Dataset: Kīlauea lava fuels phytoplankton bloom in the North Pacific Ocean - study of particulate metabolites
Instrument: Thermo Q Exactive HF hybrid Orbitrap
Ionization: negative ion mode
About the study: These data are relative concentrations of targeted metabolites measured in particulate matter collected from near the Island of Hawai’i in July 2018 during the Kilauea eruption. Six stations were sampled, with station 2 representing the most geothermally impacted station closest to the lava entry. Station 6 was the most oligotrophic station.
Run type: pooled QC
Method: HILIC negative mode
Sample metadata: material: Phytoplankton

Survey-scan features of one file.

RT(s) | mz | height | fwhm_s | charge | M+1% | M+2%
650 | 567.9974 | 2.8e4 | 10 | - | - | -
650 | 425.6571 | 2.8e4 | 5 | - | - | -
650 | 644.3269 | 2.7e4 | 10 | - | - | -
650 | 333.4775 | 2.6e4 | 6 | - | - | -
651 | 197.9728 | 3.6e5 | 12 | - | - | -
651 | 234.9206 | 2.9e5 | 7 | - | - | -
651 | 125.9454 | 2.5e5 | 11 | - | - | -
651 | 154.9466 | 1.9e5 | 11 | - | - | -
651 | 106.9217 | 1.3e5 | 12 | - | - | -
651 | 174.9530 | 9.9e4 | 7 | - | - | -
651 | 552.6608 | 7.6e4 | 9 | - | - | -
651 | 407.9897 | 7.2e4 | 10 | - | - | -
651 | 426.9889 | 7.0e4 | 8 | - | - | -
651 | 270.8985 | 7.0e4 | 8 | - | - | -
651 | 149.0447 | 5.3e4 | 10 | - | - | -
651 | 821.0054 | 5.0e4 | 7 | - | - | -
651 | 678.3312 | 5.0e4 | 10 | - | - | -
651 | 110.9158 | 4.2e4 | 12 | - | - | -
651 | 513.9961 | 3.5e4 | 13 | - | - | -
651 | 312.8990 | 3.0e4 | 7 | - | - | -
651 | 607.6604 | 3.0e4 | 11 | - | - | -
651 | 839.5024 | 2.9e4 | 7 | - | - | -
652 | 123.9483 | 2.3e5 | 11 | - | - | -
652 | 84.9500 | 1.8e5 | 5 | - | - | -
652 | 91.9656 | 1.2e5 | 11 | - | - | -
652 | 427.6542 | 8.0e4 | 9 | - | - | -
652 | 346.8793 | 7.6e4 | 9 | - | - | -
652 | 260.0778 | 6.9e4 | 7 | - | - | -
652 | 332.4789 | 6.3e4 | 9 | - | - | -
652 | 697.9973 | 5.6e4 | 9 | - | - | -
652 | 730.6696 | 5.4e4 | 6 | - | - | -
652 | 445.9882 | 5.3e4 | 9 | - | - | -
652 | 435.4895 | 4.7e4 | 9 | - | - | -
652 | 554.6571 | 4.6e4 | 9 | - | - | -
652 | 466.9844 | 4.5e4 | 9 | - | - | -
652 | 194.8093 | 4.4e4 | 9 | - | - | -
652 | 348.8762 | 4.2e4 | 8 | - | - | -
652 | 366.8866 | 4.2e4 | 4 | - | - | -
652 | 95.9191 | 3.9e4 | 10 | - | - | -
652 | 212.9272 | 3.6e4 | 4 | - | - | -
652 | 518.6555 | 3.6e4 | 10 | - | - | -
652 | 446.6540 | 3.4e4 | 6 | - | - | -
652 | 463.6544 | 3.3e4 | 6 | - | - | -
652 | 132.4918 | 3.2e4 | 7 | - | - | -
652 | 191.0557 | 2.8e4 | 8 | - | - | -
653 | 288.9092 | 1.8e5 | 7 | - | - | -
653 | 268.9019 | 1.3e5 | 6 | - | - | -
653 | 355.9850 | 1.3e5 | 11 | - | - | -
653 | 490.4904 | 1.3e5 | 5 | 1 | 48 | 33
653 | 839.3390 | 1.1e5 | 10 | - | - | -
653 | 250.9766 | 1.1e5 | 11 | - | - | -
653 | 730.0037 | 9.0e4 | 10 | - | - | -
653 | 127.9424 | 8.9e4 | 9 | - | - | -
653 | 834.6792 | 8.9e4 | 5 | - | - | -
653 | 517.9908 | 8.1e4 | 13 | - | - | -
653 | 766.6701 | 7.5e4 | 5 | - | - | -
653 | 160.0608 | 7.3e4 | 8 | - | - | -
653 | 131.2746 | 7.2e4 | 8 | - | - | -
653 | 130.5037 | 7.1e4 | 8 | - | - | -
653 | 641.6645 | 7.0e4 | 9 | - | - | -
653 | 657.3367 | 6.8e4 | 6 | - | - | -
653 | 128.5153 | 6.8e4 | 8 | - | - | -
653 | 129.2686 | 6.4e4 | 8 | - | - | -
653 | 445.3230 | 6.2e4 | 6 | - | - | -
653 | 818.3431 | 5.7e4 | 8 | - | - | -
653 | 428.9853 | 5.6e4 | 9 | - | - | -
653 | 819.0098 | 5.3e4 | 8 | - | - | -
653 | 677.6662 | 5.2e4 | 8 | - | - | -
653 | 604.9979 | 5.0e4 | 8 | - | - | -
653 | 837.6743 | 5.0e4 | 9 | - | - | -
653 | 819.6726 | 4.9e4 | 9 | - | - | -
653 | 481.9900 | 4.8e4 | 11 | - | - | -
653 | 676.3351 | 4.7e4 | 12 | - | - | -
653 | 305.9772 | 4.7e4 | 10 | - | - | -
653 | 838.3390 | 4.5e4 | 9 | - | - | -
653 | 624.6619 | 4.5e4 | 7 | - | - | -
653 | 480.6579 | 4.4e4 | 8 | - | - | -
653 | 443.9908 | 4.2e4 | 7 | - | - | -
653 | 178.9491 | 3.9e4 | 12 | - | - | -
653 | 656.6695 | 3.8e4 | 7 | - | - | -
653 | 352.9895 | 3.4e4 | 7 | - | - | -
653 | 604.3328 | 3.4e4 | 11 | - | - | -
653 | 290.9053 | 3.3e4 | 5 | - | - | -
653 | 133.2807 | 3.0e4 | 6 | - | - | -
653 | 769.3325 | 3.0e4 | 8 | - | - | -
653 | 227.7691 | 3.0e4 | 20 | - | - | -
653 | 429.6513 | 3.0e4 | 11 | - | - | -
653 | 839.6711 | 2.8e4 | 11 | - | - | -
654 | 136.8798 | 2.8e5 | 10 | - | - | -
654 | 695.3343 | 1.9e5 | 9 | - | - | -
654 | 499.6573 | 1.5e5 | 9 | - | - | -
654 | 328.4848 | 1.5e5 | 10 | - | - | -
654 | 498.9916 | 1.4e5 | 9 | - | - | -
654 | 108.9187 | 1.2e5 | 13 | - | - | -
654 | 497.6602 | 1.2e5 | 9 | 1 | 33 | -
654 | 732.0003 | 9.5e4 | 6 | - | - | -
654 | 783.0067 | 9.5e4 | 9 | - | - | -
654 | 658.6665 | 8.2e4 | 9 | - | - | -
654 | 659.3334 | 8.1e4 | 11 | - | - | -
654 | 500.9887 | 8.0e4 | 9 | - | - | -
654 | 801.3395 | 8.0e4 | 9 | - | - | -
654 | 152.8558 | 7.4e4 | 10 | - | - | -
654 | 800.6743 | 7.2e4 | 4 | - | - | -
654 | 676.9994 | 7.0e4 | 11 | - | - | -
654 | 659.9986 | 7.0e4 | 9 | - | - | -
654 | 785.6708 | 6.9e4 | 8 | - | - | -
654 | 786.3353 | 6.7e4 | 9 | - | - | -
654 | 834.0140 | 6.7e4 | 5 | - | - | -
654 | 408.9880 | 6.5e4 | 9 | - | - | -
654 | 622.0004 | 6.3e4 | 5 | - | - | -
654 | 381.4878 | 5.9e4 | 11 | - | - | -
654 | 692.0052 | 5.2e4 | 11 | - | - | -
654 | 643.6619 | 4.8e4 | 11 | - | - | -
654 | 698.6611 | 4.7e4 | 8 | - | - | -
654 | 642.9962 | 4.6e4 | 9 | - | - | -
654 | 606.3296 | 4.4e4 | 13 | - | - | -
654 | 514.9947 | 4.3e4 | 9 | - | - | -
654 | 768.0010 | 4.2e4 | 9 | - | - | -
654 | 501.6539 | 4.2e4 | 9 | - | - | -
654 | 542.4951 | 4.0e4 | 9 | - | - | -
654 | 302.9813 | 3.8e4 | 11 | - | - | -
654 | 481.3230 | 3.5e4 | 9 | - | - | -
654 | 300.9844 | 2.8e4 | 9 | - | - | -
655 | 329.4833 | 1.8e5 | 11 | - | - | -
655 | 330.4818 | 1.6e5 | 11 | - | - | -
655 | 694.6683 | 1.6e5 | 10 | - | - | -
655 | 694.0026 | 1.5e5 | 10 | - | - | -
655 | 839.0054 | 1.5e5 | 5 | - | - | -
655 | 462.9901 | 1.4e5 | 10 | - | - | -
655 | 409.9866 | 1.3e5 | 8 | 1 | 30 | 47
655 | 331.4803 | 1.3e5 | 10 | - | - | -
655 | 500.3224 | 1.2e5 | 10 | - | - | -
655 | 553.3263 | 1.1e5 | 5 | - | - | -
655 | 460.9934 | 1.0e5 | 9 | - | - | -
655 | 551.3285 | 8.8e4 | 4 | - | - | -
655 | 327.4863 | 8.6e4 | 11 | - | - | -
655 | 246.9823 | 8.2e4 | 12 | - | - | -
655 | 382.4865 | 8.0e4 | 9 | - | - | -
655 | 357.9821 | 7.8e4 | 11 | - | - | -
655 | 731.3339 | 7.6e4 | 7 | - | - | -
655 | 461.9915 | 7.4e4 | 9 | - | - | -
655 | 366.6677 | 7.2e4 | 6 | - | - | -
655 | 589.3273 | 7.0e4 | 9 | - | - | -
655 | 426.3235 | 6.9e4 | 7 | - | - | -
655 | 489.4918 | 6.9e4 | 10 | - | - | -
655 | 766.0065 | 6.7e4 | 6 | - | - | -
655 | 550.6633 | 6.6e4 | 9 | - | - | -
655 | 358.9806 | 6.5e4 | 9 | - | - | -
655 | 597.4955 | 6.2e4 | 4 | - | - | -
655 | 625.9940 | 5.5e4 | 9 | - | - | -
655 | 437.4871 | 5.4e4 | 13 | - | - | -
655 | 128.8646 | 5.2e4 | 9 | - | - | -
655 | 299.9860 | 5.2e4 | 11 | - | - | -
655 | 588.6608 | 5.1e4 | 7 | - | - | -
655 | 640.3338 | 5.0e4 | 9 | - | - | -
655 | 587.3299 | 4.8e4 | 7 | - | - | -
655 | 639.0022 | 4.7e4 | 8 | - | - | -
655 | 384.4839 | 4.6e4 | 11 | - | - | -
655 | 838.5054 | 3.9e4 | 8 | - | - | -
655 | 447.3194 | 3.7e4 | 9 | - | - | -
655 | 804.6684 | 3.5e4 | 11 | - | - | -
656 | 785.0045 | 1.3e5 | 10 | - | - | -
656 | 145.0610 | 7.0e4 | 5 | - | - | -
656 | 179.0556 | 4.9e4 | 6 | - | - | -
657 | 163.0428 | 2.7e5 | 6 | - | - | -
657 | 99.9247 | 2.0e5 | 5 | - | - | -
657 | 184.0069 | 1.2e5 | 64 | - | - | -
658 | 345.1308 | 3.4e5 | 6 | 1 | 14 | -
658 | 135.8831 | 3.3e5 | 10 | - | - | -
658 | 198.9539 | 3.1e5 | 5 | - | - | -
658 | 117.0183 | 2.6e5 | 25 | - | - | -
658 | 172.9574 | 2.5e5 | 5 | - | - | -
658 | 260.7612 | 2.1e5 | 7 | - | - | -
658 | 310.9028 | 2.0e5 | 5 | - | - | -
658 | 301.1409 | 1.8e5 | 5 | - | - | -
658 | 370.8694 | 1.7e5 | 5 | - | - | -
658 | 314.7262 | 1.6e5 | 5 | - | - | -
658 | 204.8251 | 1.6e5 | 6 | - | - | -
658 | 316.7232 | 1.4e5 | 6 | - | - | -
658 | 149.0712 | 1.3e5 | 5 | - | - | -
658 | 165.0397 | 1.1e5 | 6 | - | - | -
658 | 318.7203 | 1.0e5 | 3 | - | - | -
658 | 251.0776 | 8.7e4 | 6 | - | - | -
658 | 129.0184 | 8.6e4 | 7 | - | - | -
658 | 312.7294 | 8.2e4 | 6 | - | - | -
658 | 192.8126 | 7.7e4 | 10 | - | - | -
658 | 206.8222 | 7.1e4 | 8 | - | - | -
658 | 154.8977 | 6.5e4 | 5 | - | - | -
658 | 130.8607 | 6.4e4 | 9 | - | - | -
659 | 288.9094 | 3.3e5 | 3 | - | - | -
659 | 114.9193 | 2.6e5 | 4 | - | - | -
659 | 166.8347 | 2.3e5 | 10 | - | - | -
659 | 112.9845 | 2.0e5 | 96 | - | - | -
659 | 138.9201 | 1.6e5 | 4 | - | - | -
659 | 332.9164 | 1.5e5 | 3 | - | - | -
659 | 159.9047 | 1.4e5 | 3 | - | - | -
659 | 160.8413 | 1.3e5 | 7 | - | - | -
659 | 217.0298 | 1.2e5 | 10 | - | - | -
659 | 162.8383 | 1.1e5 | 5 | - | - | -
659 | 168.8317 | 1.0e5 | 4 | - | - | -
659 | 178.8583 | 9.9e4 | 3 | - | - | -
659 | 87.0076 | 8.6e4 | 23 | - | - | -
659 | 180.8591 | 7.7e4 | 4 | - | - | -
659 | 177.8594 | 3.9e4 | 5 | - | - | -
659 | 197.8076 | 3.3e5 | 10 | - | - | -
659 | 184.8936 | 2.2e5 | 5 | - | - | -
659 | 138.8745 | 1.7e5 | 7 | - | - | -
659 | 186.8908 | 1.5e5 | 7 | - | - | -
659 | 136.8767 | 1.4e5 | 5 | - | - | -
659 | 168.9159 | 1.3e5 | 4 | - | - | -
659 | 170.9132 | 1.2e5 | 4 | - | - | -
659 | 61.1145 | 1.1e5 | 4 | - | - | -
659 | 137.8909 | 7.8e4 | 9 | - | - | -
660 | 60.9831 | 2.3e5 | 5 | - | - | -
660 | 195.8106 | 2.2e5 | 12 | - | - | -
660 | 114.9350 | 2.0e5 | 7 | - | - | -
660 | 135.8939 | 1.9e5 | 12 | - | - | -
660 | 94.9560 | 1.9e5 | 25 | - | - | -
660 | 110.9335 | 1.8e5 | 27 | - | - | -
660 | 170.8327 | 1.6e5 | 25 | - | - | -
660 | 199.8047 | 1.5e5 | 11 | - | - | -
660 | 150.9497 | 1.5e5 | 10 | - | - | -
660 | 138.8592 | 1.3e5 | 21 | - | - | -
660 | 168.9245 | 1.1e5 | 24 | - | - | -
660 | 120.9538 | 1.1e5 | 22 | - | - | -
660 | 172.8297 | 9.8e4 | 7 | - | - | -
660 | 97.9720 | 5.7e4 | 15 | - | - | -
660 | 121.0434 | 4.1e4 | 19 | - | - | -
660 | 200.8712 | 3.8e4 | 9 | - | - | -
660 | 113.0234 | 3.3e4 | 23 | - | - | -
660 | 156.9958 | 3.1e4 | 8 | - | - | -
661 | 178.8147 | 2.8e5 | 27 | - | - | -
661 | 166.9273 | 2.4e5 | 25 | - | - | -
661 | 142.9164 | 1.9e5 | 29 | - | - | -
661 | 176.8168 | 1.7e5 | 27 | - | - | -
661 | 140.9184 | 1.7e5 | 32 | - | - | -
661 | 180.8124 | 1.4e5 | 13 | - | - | -
661 | 174.0766 | 1.3e5 | 9 | - | - | -
661 | 182.9051 | 1.0e5 | 9 | - | - | -
661 | 224.9186 | 1.0e5 | 24 | - | - | -
661 | 152.9470 | 9.7e4 | 15 | - | - | -
661 | 215.7812 | 9.1e4 | 11 | - | - | -
661 | 168.8356 | 8.1e4 | 37 | - | - | -
661 | 175.0606 | 7.2e4 | 10 | - | - | -
661 | 214.7831 | 3.9e4 | 6 | - | - | -
662 | 88.0029 | 9.1e4 | 47 | - | - | -
662 | 89.0233 | 9.0e4 | 42 | - | - | -
662 | 235.0823 | 8.6e4 | 9 | - | - | -
662 | 240.8962 | 8.5e4 | 7 | - | - | -
662 | 131.0341 | 7.6e4 | 22 | - | - | -
662 | 260.9808 | 6.4e4 | 9 | - | - | -
662 | 194.9227 | 4.3e4 | 5 | - | - | -
662 | 122.9510 | 4.0e4 | 17 | - | - | -
662 | 174.8281 | 3.9e4 | 11 | - | - | -
662 | 150.9585 | 3.7e4 | 5 | - | - | -
663 | 88.0393 | 1.5e5 | 9 | - | - | -
663 | 213.7836 | 1.2e5 | 38 | - | - | -
663 | 84.0079 | 9.6e4 | 22 | - | - | -
663 | 145.0500 | 4.8e4 | 15 | - | - | -
663 | 159.0658 | 3.5e4 | 9 | - | - | -
664 | 114.9007 | 1.8e5 | 54 | - | - | -
664 | 258.9827 | 8.0e4 | 8 | - | - | -
664 | 185.0450 | 3.2e4 | 8 | - | - | -
665 | 61.0169 | 2.4e5 | 7 | - | - | -
665 | 91.0581 | 1.8e5 | 9 | - | - | -
665 | 211.7863 | 5.8e4 | 32 | - | - | -
666 | 60.9664 | 1.4e5 | 7 | - | - | -
666 | 95.9750 | 9.9e4 | 7 | - | - | -
666 | 61.0044 | 7.3e4 | 8 | - | - | -
666 | 134.8966 | 4.6e4 | 8 | - | - | -
667 | 154.0615 | 1.2e5 | 9 | - | - | -
667 | 60.9567 | 1.2e5 | 14 | - | - | -
668 | 60.8697 | 1.8e5 | 12 | - | - | -
668 | 137.9396 | 4.3e4 | 16 | - | - | -
668 | 93.0447 | 3.6e4 | 8 | - | - | -
668 | 223.7979 | 3.3e4 | 7 | - | - | -
669 | 182.0314 | 2.9e5 | 7 | - | - | -
669 | 240.8709 | 7.5e4 | 14 | - | - | -
669 | 255.8225 | 3.4e4 | 5 | - | - | -
670 | 292.0727 | 1.4e5 | 12 | - | - | -
670 | 318.0965 | 8.8e4 | 9 | - | - | -
670 | 221.0664 | 7.0e4 | 7 | - | - | -
670 | 222.7912 | 6.0e4 | 33 | - | - | -
670 | 294.0699 | 5.6e4 | 7 | - | - | -
670 | 210.9377 | 5.5e4 | 14 | - | - | -
670 | 195.0509 | 3.8e4 | 10 | - | - | -
671 | 171.0058 | 1.2e5 | 10 | - | - | -
671 | 256.0957 | 6.7e4 | 7 | - | - | -
671 | 151.0393 | 6.0e4 | 18 | - | - | -
671 | 199.0375 | 5.7e4 | 6 | - | - | -
671 | 98.9057 | 5.1e4 | 12 | - | - | -
671 | 71.0126 | 5.0e4 | 8 | - | - | -
671 | 239.1132 | 4.1e4 | 15 | - | - | -
672 | 242.0801 | 1.8e5 | 10 | - | - | -
672 | 162.8418 | 6.5e4 | 13 | - | - | -
672 | 103.9978 | 4.8e4 | 11 | - | - | -
673 | 226.9157 | 5.6e4 | 15 | - | - | -
675 | 74.9607 | 5.9e4 | 19 | - | - | -
676 | 114.9352 | 2.7e5 | 22 | - | - | -
676 | 174.9406 | 6.4e4 | 30 | - | - | -
676 | 164.8388 | 6.4e4 | 19 | - | - | -
676 | 171.1020 | 5.9e4 | 21 | - | - | -
676 | 207.9529 | 5.4e4 | 20 | - | - | -
676 | 61.1146 | 2.9e5 | 9 | - | - | -
676 | 60.8694 | 2.9e5 | 6 | - | - | -
676 | 132.9834 | 2.3e5 | 26 | - | - | -
676 | 211.2816 | 4.0e4 | 4 | - | - | -
678 | 132.0558 | 7.5e4 | 12 | - | - | -
678 | 208.9497 | 6.0e4 | 11 | - | - | -
678 | 60.9739 | 6.0e4 | 14 | - | - | -
679 | 61.0087 | 7.2e4 | 8 | - | - | -
679 | 223.7981 | 6.0e4 | 8 | - | - | -
679 | 149.9619 | 5.9e4 | 20 | - | - | -
679 | 145.0506 | 5.6e4 | 12 | - | - | -
679 | 116.8987 | 7.2e4 | 19 | - | - | -
679 | 143.0705 | 6.0e4 | 24 | - | - | -
679 | 113.0235 | 3.6e4 | 5 | - | - | -
680 | 284.2681 | 1.6e5 | 76 | - | - | -
680 | 810.1270 | 9.4e4 | 32 | - | - | -
680 | 152.0345 | 6.1e4 | 29 | - | - | -
680 | 257.8194 | 4.8e4 | 25 | - | - | -
682 | 404.5596 | 1.5e5 | 31 | - | - | -
682 | 60.9571 | 1.2e5 | 7 | - | - | -
682 | 147.0291 | 6.1e4 | 29 | - | - | -
682 | 165.0400 | 6.1e4 | 14 | - | - | -
682 | 167.0573 | 4.8e4 | 6 | - | - | -
683 | 61.0169 | 2.8e5 | 9 | - | - | -
683 | 85.0284 | 1.7e5 | 10 | - | - | -
683 | 259.0414 | 7.8e4 | 10 | - | - | -
683 | 157.0502 | 6.0e4 | 14 | - | - | -
683 | 96.9837 | 4.1e4 | 9 | - | - | -
684 | 252.8844 | 2.9e5 | 45 | - | - | -
684 | 126.0022 | 1.7e5 | 15 | - | - | -
684 | 79.9562 | 1.6e5 | 13 | - | - | -
684 | 211.0376 | 1.2e5 | 10 | - | - | -
684 | 61.0359 | 9.2e4 | 33 | - | - | -
684 | 156.9426 | 7.5e4 | 25 | - | - | -
684 | 107.0492 | 7.2e4 | 46 | - | - | -
684 | 82.9530 | 6.9e4 | 16 | - | - | -
685 | 98.0236 | 7.0e4 | 28 | - | - | -
686 | 132.9834 | 1.9e5 | 21 | - | - | -
686 | 112.9982 | 9.5e4 | 64 | - | - | -
686 | 189.0766 | 7.1e4 | 11 | - | - | -
686 | 137.8910 | 4.0e4 | 4 | - | - | -
687 | 129.0547 | 7.7e4 | 48 | - | - | -
687 | 134.9810 | 7.1e4 | 41 | - | - | -
687 | 117.0911 | 5.8e4 | 45 | - | - | -
687 | 206.1630 | 4.0e4 | 13 | - | - | -
688 | 125.0098 | 8.2e4 | 26 | - | - | -
689 | 254.8823 | 3.0e5 | 49 | - | - | -
689 | 321.0499 | 1.8e5 | 9 | - | - | -
689 | 78.9657 | 6.0e4 | 33 | - | - | -
689 | 312.9090 | 5.9e4 | 11 | - | - | -
690 | 95.9791 | 2.3e5 | 47 | - | - | -
690 | 60.9666 | 1.5e5 | 19 | - | - | -
690 | 134.9597 | 1.1e5 | 29 | - | - | -
690 | 150.9586 | 6.9e4 | 25 | - | - | -
690 | 138.0317 | 5.8e4 | 9 | - | - | -
691 | 114.9352 | 3.3e5 | 9 | - | - | -
691 | 107.0353 | 2.5e5 | 6 | - | - | -
691 | 61.0024 | 2.0e5 | 7 | - | - | -
691 | 148.1123 | 4.0e4 | 4 | - | - | -
692 | 109.0397 | 9.1e4 | 12 | - | - | -
692 | 150.9373 | 7.0e4 | 75 | - | - | -
692 | 133.9842 | 7.0e4 | 17 | - | - | -
693 | 61.1146 | 3.1e5 | 13 | - | - | -
693 | 287.9120 | 8.3e4 | 20 | - | - | -
693 | 227.7605 | 8.1e4 | 15 | - | - | -
693 | 268.9019 | 6.7e4 | 18 | - | - | -
693 | 166.0500 | 6.6e4 | 20 | - | - | -
694 | 60.8694 | 2.8e5 | 7 | - | - | -
694 | 212.8725 | 5.1e4 | 8 | - | - | -
695 | 154.9466 | 2.8e5 | 48 | - | - | -
695 | 159.0656 | 1.2e5 | 9 | - | - | -
695 | 201.0192 | 4.9e4 | 8 | - | - | -
696 | 262.1027 | 1.8e5 | 10 | 1 | 26 | -
696 | 209.9340 | 1.7e5 | 35 | - | - | -
696 | 127.0504 | 1.1e5 | 10 | - | - | -
696 | 330.8620 | 1.1e5 | 32 | - | - | -
696 | 239.1402 | 8.6e4 | 51 | - | - | -
696 | 195.9055 | 8.5e4 | 34 | - | - | -
697 | 116.8986 | 8.3e4 | 14 | - | - | -
697 | 478.1642 | 7.6e4 | 7 | - | - | -
697 | 151.0393 | 5.9e4 | 12 | - | - | -
697 | 157.0864 | 5.6e4 | 14 | - | - | -
697 | 227.2014 | 4.9e4 | 13 | - | - | -
697 | 211.2818 | 4.8e4 | 16 | - | - | -
698 | 387.1180 | 1.0e5 | 8 | - | - | -
698 | 128.0343 | 8.9e4 | 13 | - | - | -
698 | 94.9631 | 6.0e4 | 14 | - | - | -
698 | 172.8298 | 4.9e4 | 8 | - | - | -
699 | 232.9247 | 3.2e5 | 31 | - | - | -
699 | 390.1198 | 3.1e5 | 8 | - | - | -
699 | 399.1554 | 3.0e5 | 9 | - | - | -
699 | 60.9668 | 2.0e5 | 5 | - | - | -
699 | 237.1246 | 1.8e5 | 109 | - | - | -
699 | 61.0092 | 1.2e5 | 29 | - | - | -
699 | 60.9736 | 8.3e4 | 39 | - | - | -
699 | 60.9781 | 6.7e4 | 7 | - | - | -
699 | 187.0608 | 6.7e4 | 11 | - | - | -
